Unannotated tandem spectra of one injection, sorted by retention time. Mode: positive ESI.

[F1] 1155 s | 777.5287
strong (>30%): 775.0515 775.5534 777.5300
medium (5-30%): 773.5790

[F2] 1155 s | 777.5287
strong (>30%): 99.0797 157.1214 777.5297
medium (5-30%): 81.0298 89.0591 115.0740 117.0901 124.0788 215.1640
weak (<5%): 59.0478 100.0830 101.0944 158.1245 429.2787

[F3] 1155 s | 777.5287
strong (>30%): 777.5285
medium (5-30%): 81.0302 89.0592 99.0796 115.0739 117.0896 124.0793 157.1212 371.2380 756.5084
weak (<5%): 59.0482 101.0954 102.0664 429.2772

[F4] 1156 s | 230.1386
strong (>30%): 66.0329 107.0593 124.0858
medium (5-30%): 80.0497 83.0591 104.0492 108.0658 125.0870 131.0593 148.0865 149.0817
weak (<5%): 67.0292 156.0547 189.1096

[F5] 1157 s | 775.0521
strong (>30%): 772.5736 773.0749 775.0518
weak (<5%): 771.5433 772.4854 773.5344

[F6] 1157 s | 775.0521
strong (>30%): 99.0794 115.0741 157.1202
medium (5-30%): 59.0478 73.0274 81.0304 87.0421 117.0900 124.0776 146.0907 371.2346 429.2779 756.5075 757.0048

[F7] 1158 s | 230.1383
strong (>30%): 66.0325 83.0595 107.0587 124.0859
medium (5-30%): 65.0381 80.0477 82.0648 84.0613 114.9446 117.0450 121.0742 148.0862 149.0820 172.0871

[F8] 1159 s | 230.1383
strong (>30%): 66.0326 80.0481 107.0597 124.0864
medium (5-30%): 67.0408 67.9339 81.0556 83.0611 96.9390 106.0544 108.0654 117.0545 147.0665 148.0968

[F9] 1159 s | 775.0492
strong (>30%): 775.0510
medium (5-30%): 772.5708 773.0752
weak (<5%): 291.2092 379.0580 670.4417 672.2633 771.4955 771.5311 771.6777 772.4778 772.9969 773.1226 773.5249

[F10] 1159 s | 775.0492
strong (>30%): 81.0302 89.0582 99.0793 117.0906 133.0840 157.1202
medium (5-30%): 115.0743 124.0785 144.0748 146.0920 254.1367 380.2401 429.2808 440.2836

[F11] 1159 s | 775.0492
strong (>30%): 70.0637 73.0273 81.0301 89.0584 99.0795 114.0906 115.0744 124.0783 146.0916 157.1217 177.1082 371.2379 389.2483 440.2776

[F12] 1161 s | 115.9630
strong (>30%): 74.9365 76.9319 115.9631
medium (5-30%): 57.9342 73.9288 92.9468 102.9419
weak (<5%): 59.9294 73.9531 75.9236 98.9596

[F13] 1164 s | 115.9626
strong (>30%): 74.9366 76.9322 115.9632
medium (5-30%): 57.9343 59.9296 73.9290 92.9472
weak (<5%): 73.9533 102.9432

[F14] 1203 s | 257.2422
strong (>30%): 85.0996 97.0958 159.9681 171.8913 177.0804 212.9140 216.8694 217.8576 217.8771 218.8645 219.2156 234.9883 235.8717 253.8727

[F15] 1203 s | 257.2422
strong (>30%): 72.9355
medium (5-30%): 59.9291 70.9404 71.9282 92.9003 96.0523 152.9030 161.8666 162.8874 169.8668 175.8747 195.8953 207.8737 216.7987

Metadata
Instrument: impact
Method: RP UPLC C18, Bruker impact II qTOF
Run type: blank
Dataset: qTOF data for P. camemberti grown with E. coli or P. psychrophila
MassIVE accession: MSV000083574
